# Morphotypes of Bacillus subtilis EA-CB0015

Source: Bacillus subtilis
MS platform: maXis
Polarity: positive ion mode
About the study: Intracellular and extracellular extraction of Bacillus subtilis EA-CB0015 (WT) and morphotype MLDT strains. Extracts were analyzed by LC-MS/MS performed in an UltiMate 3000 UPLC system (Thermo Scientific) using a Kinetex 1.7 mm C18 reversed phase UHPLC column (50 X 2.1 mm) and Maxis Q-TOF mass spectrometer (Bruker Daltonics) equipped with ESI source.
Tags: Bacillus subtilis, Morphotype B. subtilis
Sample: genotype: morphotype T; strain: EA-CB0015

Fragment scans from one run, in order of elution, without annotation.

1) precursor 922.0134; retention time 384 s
mz,intensity
922.0130,999
301.1404,171
789.9809,59
327.1603,48
425.1720,47
522.3121,44
133.9859,44
232.0782,41
198.9832,38
111.1002,37
246.9980,36
753.4329,36
302.1467,35
308.8725,33

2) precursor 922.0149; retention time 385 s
mz,intensity
922.0168,999
434.4753,109
301.1406,107
610.1602,43
697.9510,39
470.7804,38
677.9713,35
270.9916,34
385.1623,34
488.2841,34
739.4745,34
789.9844,34
790.9999,34

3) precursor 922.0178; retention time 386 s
mz,intensity
922.0154,999
677.9738,104
301.1414,100
177.0901,49
504.1477,49
324.8447,45
409.0727,44
622.0239,43
198.9726,42
714.0587,39
378.9323,39
392.9103,39
305.2317,38
537.4894,38

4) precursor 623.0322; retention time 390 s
mz,intensity
540.0059,999
623.0319,809
477.9879,422
475.9925,281
558.0174,273
393.9699,217
455.9882,192
413.9765,156
415.9717,148
331.9536,112
541.0101,109
351.9589,104
457.9824,75
289.9444,69

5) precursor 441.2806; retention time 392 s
mz,intensity
185.0415,999
441.2823,342
186.0453,139
315.2042,67
185.0083,60
193.0287,59
383.1538,56
312.1411,53
331.2184,50
202.0557,48
219.0209,48
351.1478,48
190.9590,46

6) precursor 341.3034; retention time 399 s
mz,intensity
341.3019,999
174.1873,236
156.1772,218
285.2859,124
139.1163,115
214.9422,100
109.0991,93
324.3567,93
231.2411,86
179.1742,83
204.1046,75
136.1182,74
191.1705,71
246.9859,68

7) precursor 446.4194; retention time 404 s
mz,intensity
384.3823,999
446.4159,985
385.3883,349
132.1032,130
146.1177,113
386.3943,79
340.3536,63
385.3527,55
358.3709,43
444.3282,42
296.3261,40
167.0931,37
228.9779,31
132.9835,31

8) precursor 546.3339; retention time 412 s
mz,intensity
375.1704,999
319.1094,395
376.1758,214
263.0458,122
431.2357,97
432.2428,83
320.1142,75
487.3042,49
105.0740,38
509.2813,33
377.1817,31
488.2983,27
135.9728,24
115.9688,20

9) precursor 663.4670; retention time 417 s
mz,intensity
663.4651,999
523.4711,335
524.4725,111
254.2456,63
622.0381,36
137.1349,30
109.1016,28
299.2627,24
300.2452,23
355.2498,20
165.1733,20
216.0592,20
509.4613,19
305.2456,19

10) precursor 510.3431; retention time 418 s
mz,intensity
311.2917,999
312.2976,231
256.2617,139
341.3050,133
155.0124,77
283.2569,61
244.0847,32
355.3147,32
510.3437,29
98.9865,28
508.2668,28
313.3016,25
371.7967,23
257.2833,22

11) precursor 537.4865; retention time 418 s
mz,intensity
256.2622,999
219.1736,613
257.2663,251
535.4530,225
534.4498,220
220.1774,163
274.2742,60
537.4850,48
258.2694,36
95.0909,35
176.9953,29
535.3165,29
195.0029,28
341.3068,24

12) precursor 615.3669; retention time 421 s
mz,intensity
133.1026,999
147.0824,213
134.1051,143
149.0973,104
319.1845,65
148.0831,46
105.0723,36
255.1775,33
132.1092,33
355.3190,26
191.1040,25
369.3246,25
507.2645,25
187.1069,24

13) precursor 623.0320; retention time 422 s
mz,intensity
540.0050,999
623.0313,961
477.9881,448
558.0163,328
475.9918,235
393.9690,234
455.9870,186
415.9712,139
413.9762,114
541.0087,109
331.9512,101
289.9418,94
351.9562,80
457.9803,60

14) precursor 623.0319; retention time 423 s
mz,intensity
623.0323,999
540.0052,990
477.9872,378
558.0142,296
393.9689,234
475.9914,215
455.9854,201
413.9758,162
415.9706,137
331.9531,130
541.0067,124
351.9582,91
373.9611,60
289.9428,57

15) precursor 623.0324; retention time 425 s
mz,intensity
540.0060,999
623.0317,823
477.9883,389
558.0159,290
455.9868,193
393.9679,184
475.9910,181
413.9753,147
541.0076,139
331.9534,123
415.9720,106
351.9581,90
457.9825,57
287.9472,53

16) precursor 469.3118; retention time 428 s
mz,intensity
185.0423,999
186.0457,171
226.9172,62
279.1259,62
288.1325,62
179.1421,59
180.9909,59
167.0436,57
174.0128,57
209.1299,55
149.0660,51
299.2556,48
307.2485,47
314.2498,46

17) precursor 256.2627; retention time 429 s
mz,intensity
256.2608,999
102.0934,110
130.1215,41
144.1389,37
186.1716,32
238.2609,29
143.0668,28
187.2001,28
203.0266,26
158.1528,25
116.1099,24
236.0112,24

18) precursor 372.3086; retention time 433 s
mz,intensity
106.0528,999
370.4025,310
95.0892,242
109.1071,211
354.3047,122
106.0221,78
259.2791,75
331.2190,68
164.1075,66
190.9646,66
326.3143,66
210.9466,65
225.9608,65
146.0980,63

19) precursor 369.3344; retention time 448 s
mz,intensity
204.0866,999
205.0906,172
128.1457,170
369.3302,145
148.0266,75
172.9548,62
330.1171,53
147.9855,50
130.0725,49
97.0709,48
327.1676,48
116.9737,46
324.3165,45
109.0469,43

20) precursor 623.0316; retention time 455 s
mz,intensity
623.0317,999
540.0056,957
477.9900,415
558.0162,317
393.9693,234
475.9926,215
455.9871,194
541.0066,156
413.9755,144
331.9521,111
415.9716,101
351.9570,69
289.9413,67
457.9861,61

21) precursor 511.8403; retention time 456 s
mz,intensity
199.1793,999
201.1232,735
227.1745,629
185.1644,476
328.1838,476
341.3026,430
256.2629,407
229.1198,357
283.2579,353
338.2334,347
102.0601,292
228.1835,275
469.3307,262
209.1913,256

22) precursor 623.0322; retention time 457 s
mz,intensity
540.0052,999
623.0326,978
477.9881,389
558.0165,310
393.9690,258
475.9926,229
455.9850,209
413.9766,144
415.9706,140
331.9517,100
351.9618,92
541.0094,90
289.9415,68
457.9786,60

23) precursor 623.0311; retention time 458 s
mz,intensity
540.0048,999
623.0316,907
477.9892,352
558.0154,310
475.9906,229
455.9864,221
393.9682,191
415.9712,162
413.9741,128
331.9493,119
541.0071,91
351.9599,82
289.9419,62
478.9836,61

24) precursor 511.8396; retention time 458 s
mz,intensity
227.1760,999
199.1797,874
209.1909,714
229.1183,617
338.2287,500
201.1230,470
328.1869,423
256.2601,393
341.3026,362
441.2735,357
228.1809,326
283.2695,309
245.1867,279
185.1616,275

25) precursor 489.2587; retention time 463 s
mz,intensity
489.2625,999
341.1658,66
237.1123,48
95.0946,45
195.0059,41
117.9651,40
326.1534,40
263.0454,39
239.0849,37
285.0300,37
371.2366,36
123.1128,35
137.0997,34
211.1057,33

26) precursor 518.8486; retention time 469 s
mz,intensity
201.1241,999
199.1805,619
227.1755,601
229.1163,323
328.1877,319
342.2018,214
200.1830,213
102.0579,205
395.2610,190
132.1050,169
185.1668,156
352.2464,154
465.3290,147
230.1254,145

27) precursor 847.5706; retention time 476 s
mz,intensity
489.2592,999
381.2951,598
490.2633,199
382.3005,194
491.2713,68
507.2729,45

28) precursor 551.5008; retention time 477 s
mz,intensity
549.3176,999
551.4937,224
383.3441,181
95.0911,153
151.1479,96
110.1081,82
298.3562,81
239.2371,80
111.1129,72
137.1373,71
151.0630,68
270.8845,59
155.0119,58
173.0190,58

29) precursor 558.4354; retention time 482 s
mz,intensity
256.2621,999
558.4354,295
257.2667,204
102.0961,32

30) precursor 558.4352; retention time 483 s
mz,intensity
256.2623,999
558.4360,250
257.2671,190

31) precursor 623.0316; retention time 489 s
mz,intensity
540.0046,999
623.0336,861
477.9869,437
558.0170,325
475.9924,230
393.9665,225
455.9884,191
415.9702,145
413.9757,142
541.0087,132
331.9516,119
289.9421,102
351.9588,101
373.9645,77

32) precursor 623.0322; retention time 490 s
mz,intensity
540.0047,999
623.0330,845
477.9868,359
558.0160,297
475.9908,231
393.9703,216
455.9844,196
413.9756,151
415.9719,134
331.9524,115
541.0095,101
351.9601,92
289.9423,73
457.9816,63

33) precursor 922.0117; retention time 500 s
mz,intensity
922.0169,999
537.5012,110
753.4759,97
198.9791,86
754.4432,83
767.4824,76
563.5107,73
137.0994,71
551.5053,61
538.4926,60
339.1491,57
240.1542,56
259.1754,54
585.0151,51

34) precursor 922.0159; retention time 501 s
mz,intensity
922.0069,999
753.4654,331
198.9743,185
537.4894,88
752.5583,72
754.4760,72
191.1905,71
551.4910,67
247.1514,63
281.1801,57
311.2591,57
297.2379,56
754.4166,56
216.9879,55

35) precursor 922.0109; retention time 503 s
mz,intensity
922.0156,999
753.4707,316
754.4659,192
551.5068,105
198.9789,102
537.4813,97
524.4709,81
123.0378,58
541.1628,55
442.7402,51
175.1032,50
297.1748,50
753.4022,48
789.9932,48

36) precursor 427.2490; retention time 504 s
mz,intensity
197.0118,999
247.0103,966
232.9953,819
229.0026,771
217.0010,573
213.0085,538
248.0124,450
248.9926,359
214.9883,349
231.0154,313
265.0778,294
281.0720,279
230.0000,259
198.9946,222

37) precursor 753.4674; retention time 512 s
mz,intensity
198.9750,999
753.4644,543
537.4872,254
579.5316,208
538.4812,137
497.2292,112
216.9889,106
751.4474,96
461.2377,91
299.2494,76
199.9812,64
233.1894,64
580.5389,64
319.1889,58

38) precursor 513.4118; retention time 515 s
mz,intensity
513.4125,999
256.2648,110
341.3040,98
109.1074,88
109.0928,69
283.2578,67
132.0468,64
465.7766,61
426.8337,55
123.0477,54
230.1321,54
149.1023,52
161.0663,52
251.0374,52

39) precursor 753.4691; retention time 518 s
mz,intensity
198.9751,999
537.4822,415
753.4637,401
216.9860,126
538.4789,92
580.5313,76
475.2459,75
225.2161,59
109.1020,56
423.1889,53
239.2398,43
314.2814,43
198.9229,41
199.9731,40

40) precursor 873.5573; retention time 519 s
mz,intensity
873.5504,999
631.3318,154
109.1038,130
632.3284,112
183.0877,88
313.2668,77
617.3165,73
646.3464,63
299.2611,59
95.0896,58
739.3743,57
145.0562,56
442.9798,56
354.1910,55

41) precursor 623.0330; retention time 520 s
mz,intensity
540.0058,999
623.0315,824
477.9870,401
558.0170,277
475.9924,243
455.9874,202
393.9699,182
415.9720,153
541.0074,129
331.9515,128
413.9784,121
289.9441,84
351.9586,82
457.9842,77

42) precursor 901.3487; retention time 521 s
mz,intensity
195.0048,999
119.0882,168
537.4915,157
731.4901,132
99.0297,127
393.1608,116
111.1232,78
196.0081,73
901.3527,71
391.1168,69
783.2814,64
753.4698,63
732.4856,51
784.2967,47

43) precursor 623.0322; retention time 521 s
mz,intensity
540.0048,999
623.0323,812
477.9885,415
558.0158,349
393.9695,249
475.9930,240
455.9863,173
413.9759,163
415.9712,160
331.9544,139
541.0095,124
351.9593,97
289.9428,81
457.9825,72

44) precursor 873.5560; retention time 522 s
mz,intensity
873.5598,999
631.3286,128
617.3180,64
645.3440,64
646.3504,37
285.2432,26
145.0476,25
632.3361,25
659.3500,23
300.2596,23
618.3176,21
287.2455,16
159.0708,15
347.0904,15

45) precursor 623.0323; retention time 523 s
mz,intensity
540.0062,999
623.0316,859
477.9865,355
558.0156,324
475.9895,206
393.9690,205
455.9867,136
413.9745,129
415.9696,121
331.9536,105
541.0066,105
351.9569,67
289.9424,62
457.9839,58

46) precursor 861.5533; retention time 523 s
mz,intensity
415.1736,999
471.2346,768
527.2986,612
528.3028,312
472.2390,264
416.1790,238
563.2355,235
163.1129,173
219.1781,137
675.3593,124
149.0617,108
581.2324,102
619.2855,102
731.4127,89

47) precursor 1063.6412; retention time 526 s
mz,intensity
1063.6426,999
299.2593,200
313.2706,159
539.4811,97
537.4816,92
807.4139,79
314.2730,73
821.4247,72
127.0426,60
538.4879,54
808.3833,43
295.1426,41
110.1052,40
809.3787,36

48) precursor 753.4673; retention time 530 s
mz,intensity
198.9746,999
753.4702,430
537.4800,290
538.4904,170
216.9858,134
475.2321,94
301.2090,77
565.5141,77
313.2844,56
293.1411,55
299.2534,55
300.2619,51
383.3103,51
581.5290,50

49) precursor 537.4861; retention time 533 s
mz,intensity
253.0422,999
309.1029,926
365.1651,889
537.4821,219
366.1676,209
282.2780,206
310.1065,181
95.0884,143
109.1055,125
254.0439,119
313.2718,107
285.2402,102
421.2293,95
147.1205,81

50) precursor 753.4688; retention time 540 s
mz,intensity
198.9740,999
753.4694,703
537.4807,610
538.4921,198
216.9844,161
313.2731,111
511.2388,86
301.2133,79
95.0911,75
209.0775,64
579.5297,57
475.2397,56
538.4493,55
385.3435,54

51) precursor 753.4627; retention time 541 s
mz,intensity
198.9740,999
753.4683,818
537.4856,452
538.4886,201
239.2373,138
313.2750,101
216.9851,96
565.5101,90
489.2607,89
579.4354,65
299.2547,63
176.9973,63
299.2313,62
123.1204,59

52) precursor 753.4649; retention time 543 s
mz,intensity
198.9754,999
753.4626,571
537.4838,466
538.4938,253
216.9857,104
176.9921,93
475.2418,85
313.2762,83
299.2551,83
109.1072,74
199.9817,74
239.2278,73
579.5302,65
511.2420,64

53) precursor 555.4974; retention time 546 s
mz,intensity
299.2560,999
313.2725,861
327.2884,305
300.2582,237
285.2418,225
109.1054,224
314.2767,223
537.4828,213
95.0905,124
257.2471,110
538.4855,92
137.1297,70
283.2278,68
123.1179,66

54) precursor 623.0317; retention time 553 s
mz,intensity
540.0049,999
623.0320,975
477.9881,451
558.0159,370
393.9701,240
455.9849,215
475.9938,211
413.9749,196
331.9521,124
289.9420,118
541.0078,113
415.9710,109
351.9596,72
457.9832,61

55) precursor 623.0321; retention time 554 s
mz,intensity
540.0049,999
623.0317,799
477.9895,443
558.0151,396
393.9684,293
475.9905,273
455.9858,187
331.9537,159
415.9719,154
413.9780,146
351.9595,126
541.0058,110
289.9421,103
457.9859,101

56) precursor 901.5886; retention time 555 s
mz,intensity
195.0028,999
901.5886,616
731.4853,192
537.4803,106
196.0065,95
645.3448,67
659.3614,60
732.4853,59
559.4768,58
646.3513,53
754.4651,52
753.4709,45
198.9799,45
538.4800,42

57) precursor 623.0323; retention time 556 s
mz,intensity
540.0057,999
623.0317,741
477.9866,429
558.0175,332
393.9687,322
475.9924,229
455.9856,218
331.9530,151
415.9702,144
413.9724,134
541.0117,115
289.9427,95
351.9564,87
287.9448,80

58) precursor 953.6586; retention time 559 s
mz,intensity
299.2561,999
313.2717,906
327.2870,839
551.5016,732
552.5046,305
285.2411,205
328.2909,199
300.2626,197
314.2745,143
341.3032,138
553.5030,63
342.3062,59
551.4153,52
313.2121,40

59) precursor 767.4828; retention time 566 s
mz,intensity
198.9746,999
551.5035,701
767.4720,466
552.5015,303
537.4816,270
216.9862,216
313.2703,205
299.2592,169
285.2439,153
538.4875,135
109.1031,129
489.2832,91
239.2397,84
314.2825,80

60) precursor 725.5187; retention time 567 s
mz,intensity
725.5149,999
551.5034,983
537.4841,583
552.5040,469
109.1048,228
553.5065,215
538.4897,213
95.0903,187
313.2732,183
469.2739,161
239.2351,150
299.2557,133
111.1207,116
285.2429,99

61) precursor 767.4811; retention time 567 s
mz,intensity
198.9725,999
551.5029,552
767.4786,518
552.5020,290
537.4904,269
313.2725,265
216.9824,156
538.4912,123
176.9897,112
314.2747,111
214.9462,98
199.9760,83
285.2359,82
511.2394,73

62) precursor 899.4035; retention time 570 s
mz,intensity
195.0042,999
731.4941,130
537.4860,101
753.4785,66
731.4359,56
475.2461,42
538.4985,40
198.9810,34
176.9885,33
726.5267,29
732.4650,26
187.0868,25
559.4739,24
732.5156,22

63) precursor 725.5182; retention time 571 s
mz,intensity
551.5046,999
725.5164,853
552.5052,458
537.4849,445
469.2786,230
239.2365,187
553.5036,150
538.4967,138
497.3061,125
313.2711,118
95.0889,114
483.2925,93
299.2564,83
109.1032,77

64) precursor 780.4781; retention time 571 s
mz,intensity
780.4799,999
400.1992,89
456.2720,69
725.5200,62
551.4981,54
490.2572,47
344.1315,40
462.1873,37
512.3320,36
198.9736,30
726.5104,29
434.1875,27
566.5189,26
734.4778,26

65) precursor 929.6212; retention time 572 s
mz,intensity
929.6199,999
645.3376,64
299.2615,38
659.3671,29
566.5197,26
660.3859,26
646.3538,25
194.9968,21
687.3961,21
673.3784,20
314.2785,20
674.3632,19
327.2867,19
341.3032,18

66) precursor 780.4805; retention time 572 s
mz,intensity
780.4775,999
725.5082,167
551.5083,166
565.5103,147
400.2028,121
456.2761,109
344.1295,107
285.2540,101
401.2091,101
198.9752,90
412.9702,81
155.0576,73
135.1238,72
462.1811,71

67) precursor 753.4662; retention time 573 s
mz,intensity
198.9743,999
753.4688,461
537.4901,336
538.4914,230
216.9845,108
583.4344,81
313.2674,80
539.5032,56
299.2557,53
199.9782,51
327.2901,51
475.2461,51
489.2672,48
247.1647,43

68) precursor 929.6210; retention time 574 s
mz,intensity
929.6199,999
645.3521,107
673.3688,37
659.3596,33
687.3931,31
646.3519,30
341.3024,25
566.5238,24
195.0023,22
767.4866,20
299.2545,18
660.3694,16
145.0492,15
314.2840,14

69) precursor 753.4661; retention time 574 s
mz,intensity
198.9741,999
537.4855,595
753.4669,433
538.4882,204
497.2300,104
301.2111,81
216.9859,69
489.2589,65
95.0901,60
579.5623,57
176.9886,51
475.2469,44
109.1041,42
239.2315,38

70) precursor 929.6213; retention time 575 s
mz,intensity
929.6191,999
645.3506,103
551.5005,50
537.4930,38
566.5260,34
689.4077,33
405.1253,33
382.1895,32
565.5214,32
328.3019,31
299.2625,31
745.5086,30
198.9760,28
659.3871,26

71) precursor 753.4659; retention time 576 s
mz,intensity
198.9739,999
753.4742,543
537.4897,421
538.5000,136
216.9804,119
299.2560,107
565.5211,94
314.2837,82
497.2270,79
475.2329,71
301.2112,64
239.2272,50
489.2504,47
539.4916,45

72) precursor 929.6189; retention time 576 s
mz,intensity
929.6199,999
645.3488,100
687.3898,45
646.3544,33
299.2557,26
300.2628,20
341.3042,19
195.0004,17
688.3928,17
566.5219,12
365.1105,11
567.5391,9
127.0404,8
551.5050,8

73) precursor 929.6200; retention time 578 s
mz,intensity
929.6193,999
645.3448,96
687.3912,38
646.3468,33
300.2616,21
341.3045,21
299.2565,20
688.3940,19
566.5136,17
195.0013,9
342.3078,9
631.3254,7
565.5190,7
327.2905,7

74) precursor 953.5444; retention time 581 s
mz,intensity
563.2263,999
619.2898,536
564.2297,472
675.3522,402
163.1124,392
731.4164,346
620.2914,310
415.1730,297
676.3606,151
732.4283,118
471.2331,94
565.2347,93
205.1217,90
149.0611,86

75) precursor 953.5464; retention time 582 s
mz,intensity
563.2245,999
619.2889,477
675.3484,372
564.2278,319
163.1127,251
731.4154,159
415.1835,156
620.2883,150
732.4098,120
621.2911,111
149.0621,88
676.3575,75
205.1251,74
472.2432,70

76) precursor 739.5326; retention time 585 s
mz,intensity
739.5349,999
483.2886,208
551.5037,140
497.3064,107
484.2982,89
565.5156,44
299.2594,43
313.2707,39
552.5064,34
239.2395,29
314.2726,29
498.3096,26
207.2036,25
195.0068,24

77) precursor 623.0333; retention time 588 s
mz,intensity
623.0333,999
540.0038,979
477.9894,492
558.0182,347
393.9673,290
455.9855,252
475.9902,209
413.9707,181
415.9717,147
247.1699,136
275.1651,136
541.0085,125
331.9531,125
478.9881,118

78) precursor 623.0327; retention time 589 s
mz,intensity
540.0032,999
623.0309,760
477.9887,397
393.9684,335
475.9947,295
558.0193,244
413.9758,196
455.9843,196
331.9505,178
415.9663,150
541.0045,110
229.1582,91
351.9598,79
289.9429,77

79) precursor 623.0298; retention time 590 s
mz,intensity
540.0067,999
623.0315,886
477.9878,400
558.0153,300
475.9944,284
455.9894,257
393.9694,247
415.9721,182
331.9523,159
351.9554,124
541.0017,116
289.9431,113
413.9786,94
329.9561,82

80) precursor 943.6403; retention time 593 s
mz,intensity
943.6384,999
645.3412,84
123.0476,75
197.0810,61
355.3208,51
198.9705,45
427.1558,40
646.3457,39
631.3248,35
178.0606,35
632.3529,35
701.3993,34
536.4383,33
607.4922,31

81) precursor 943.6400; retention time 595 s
mz,intensity
943.6444,999
631.3382,176
195.0025,143
607.4896,99
645.3462,91
239.1373,76
537.4852,74
154.0581,70
715.4138,69
206.1185,63
529.0708,62
238.0802,59
753.5535,57
611.1104,54

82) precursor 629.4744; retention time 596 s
mz,intensity
629.4767,999
209.0817,45
321.2071,40
213.0643,39
627.4598,36
295.1232,31
377.1996,28
137.0609,27
560.5607,27
328.3163,26
269.1003,26
379.2202,26
163.0752,25
378.1842,25

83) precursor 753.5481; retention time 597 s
mz,intensity
753.5446,999
198.9750,852
537.4876,353
483.2871,163
538.4863,120
299.2576,104
583.4357,82
497.3054,79
216.9856,76
511.3297,67
584.4348,65
461.3144,52
565.5023,48
176.9918,47

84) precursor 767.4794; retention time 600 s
mz,intensity
198.9738,999
767.4799,413
551.4994,268
552.5054,174
216.9878,144
537.4900,98
313.2704,89
239.2347,72
284.9576,58
489.2526,52
194.9991,41
302.9736,38
314.2756,37
205.0809,37

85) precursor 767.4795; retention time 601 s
mz,intensity
198.9734,999
767.4795,522
551.4974,251
552.4974,173
537.4867,155
313.2731,92
216.9952,75
299.2614,74
199.9808,60
489.2482,53
109.1035,52
579.5413,52
512.2411,43
409.1789,40

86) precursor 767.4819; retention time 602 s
mz,intensity
198.9749,999
767.4820,504
551.5065,233
552.5067,93
216.9867,71
489.2520,53
537.4936,48
511.2462,46
301.2098,46
313.2671,45
239.2353,42
195.0021,41
538.4979,41
198.9435,35

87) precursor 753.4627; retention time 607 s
mz,intensity
198.9738,999
753.4649,654
537.4845,237
538.4878,201
216.9848,133
565.5156,100
299.2565,75
301.2062,74
313.2686,65
199.9767,55
679.4296,54
497.2174,52
176.9910,47
475.2370,44

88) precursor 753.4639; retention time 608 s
mz,intensity
198.9741,999
753.4611,449
537.4885,288
216.9842,134
538.4897,52
299.2556,45
475.2406,44
313.2651,42
497.2333,37
489.2548,32
199.9792,32
565.5075,30
539.4875,30
398.7389,28

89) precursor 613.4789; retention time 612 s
mz,intensity
613.4786,999
361.1949,122
311.1039,25
362.1955,24
269.2253,24
282.2741,23
139.0372,23
293.1756,21
515.4183,20
146.9928,19
195.0890,19
259.1590,19
284.3056,19
351.1352,19

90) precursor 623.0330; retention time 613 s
mz,intensity
540.0027,999
623.0306,996
558.0154,412
393.9684,311
477.9861,279
455.9884,250
475.9939,202
541.0094,159
289.9400,143
333.9432,130
413.9702,125
331.9505,124
621.4089,110
287.9462,96

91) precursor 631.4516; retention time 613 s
mz,intensity
563.4623,999
629.4830,666
181.0816,251
564.4644,221
389.2315,201
476.3294,201
139.0740,198
279.0964,198
309.1630,192
574.4165,189
629.5973,189
537.4859,186
358.1912,174
182.9463,171
